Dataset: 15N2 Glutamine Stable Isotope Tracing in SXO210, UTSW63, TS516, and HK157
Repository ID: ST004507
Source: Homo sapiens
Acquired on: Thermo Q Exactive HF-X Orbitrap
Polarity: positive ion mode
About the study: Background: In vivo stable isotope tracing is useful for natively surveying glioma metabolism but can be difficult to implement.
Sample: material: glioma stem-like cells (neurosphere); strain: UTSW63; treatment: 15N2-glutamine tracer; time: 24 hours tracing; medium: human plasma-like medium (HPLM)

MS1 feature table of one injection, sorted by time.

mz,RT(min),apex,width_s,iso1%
372.070,12.97,3.0e4,20,-
220.925,12.97,2.1e4,12,-
690.793,12.99,3.2e4,62,-
143.106,12.99,2.7e4,33,-
115.050,12.99,2.3e4,32,-
363.045,12.99,2.3e4,14,-
270.953,13.01,8.2e4,22,-
125.071,13.01,6.6e4,9,-
150.026,13.01,3.7e4,25,-
115.086,13.01,2.9e4,7,-
530.878,13.01,2.5e4,27,-
178.035,13.01,2.2e4,15,-
232.997,13.03,4.2e4,36,-
252.048,13.03,3.7e4,11,-
166.086,13.03,3.4e4,90,-
412.887,13.03,3.2e4,27,-
132.084,13.03,2.9e4,21,-
269.098,13.03,2.8e4,22,-
416.912,13.03,2.2e4,11,-
90.074,13.05,5.1e4,12,-
188.907,13.05,4.2e4,22,-
97.064,13.05,2.2e4,12,-
405.198,13.07,6.0e4,11,-
195.122,13.07,3.6e4,22,-
110.060,13.07,3.2e4,36,-
101.059,13.07,2.2e4,11,-
338.340,13.07,2.1e4,23,-
141.065,13.07,1.9e4,23,-
448.118,13.09,5.1e4,7,-
88.021,13.09,3.3e4,57,-
588.881,13.09,3.1e4,19,-
313.112,13.09,2.9e4,7,-
139.987,13.09,2.9e4,16,-
371.996,13.09,2.6e4,18,-
148.060,13.09,2.2e4,12,-
147.076,13.09,1.9e4,18,-
391.909,13.11,1.2e5,176,-
172.975,13.11,9.5e4,46,-
453.878,13.11,6.3e4,49,-
81.044,13.11,3.2e4,20,-
330.890,13.11,2.4e4,15,-
393.907,13.11,2.2e4,23,-
119.081,13.13,5.1e4,15,-
382.875,13.13,3.2e4,7,-
89.079,13.13,2.9e4,35,-
430.087,13.15,1.8e5,229,-
90.074,13.15,4.5e4,21,-
296.101,13.15,3.6e4,63,-
466.139,13.15,3.2e4,32,-
240.094,13.15,3.1e4,112,-
300.961,13.15,3.0e4,9,-
299.923,13.15,2.9e4,41,-
432.887,13.15,2.8e4,18,-
164.091,13.15,2.8e4,22,-
371.117,13.15,2.5e4,21,-
628.380,13.15,2.3e4,14,-
255.097,13.15,2.3e4,9,-
222.087,13.15,2.2e4,27,-
230.916,13.15,1.9e4,9,-
297.099,13.17,3.5e4,23,-
328.160,13.17,2.3e4,9,-
121.101,13.17,2.3e4,18,-
123.084,13.19,2.0e5,327,-
124.085,13.19,4.2e4,8,-
228.231,13.19,4.1e4,51,-
276.195,13.19,3.3e4,64,-
394.946,13.19,3.0e4,39,-
166.051,13.19,2.9e4,47,-
142.086,13.19,1.9e4,21,-
403.178,13.20,6.7e4,34,-
100.112,13.20,4.5e4,25,-
104.107,13.20,3.2e4,21,-
810.740,13.20,3.1e4,18,-
557.852,13.20,2.2e4,18,-
269.017,13.20,2.0e4,19,-
674.760,13.22,2.2e4,8,-
158.081,13.22,2.1e4,13,-
311.133,13.24,3.6e4,82,-
574.761,13.24,2.2e4,9,-
222.984,13.26,4.4e4,32,-
194.102,13.26,3.1e4,40,-
139.050,13.26,3.1e4,13,-
215.027,13.26,2.3e4,41,-
276.976,13.26,2.1e4,8,-
294.917,13.26,2.0e4,20,-
169.001,13.26,2.0e4,12,-
439.838,13.26,2.0e4,8,-
370.981,13.28,4.8e4,56,-
158.153,13.30,4.9e4,35,-
194.997,13.30,3.2e4,8,-
511.855,13.30,3.1e4,11,-
337.940,13.30,2.9e4,18,-
274.943,13.30,2.3e4,15,-
112.039,13.30,1.9e4,13,-
111.055,13.32,1.0e5,234,-
334.960,13.32,9.7e4,88,-
89.107,13.32,6.5e4,239,-
377.933,13.32,4.8e4,32,-
786.781,13.32,4.0e4,8,-
158.012,13.32,4.0e4,72,-
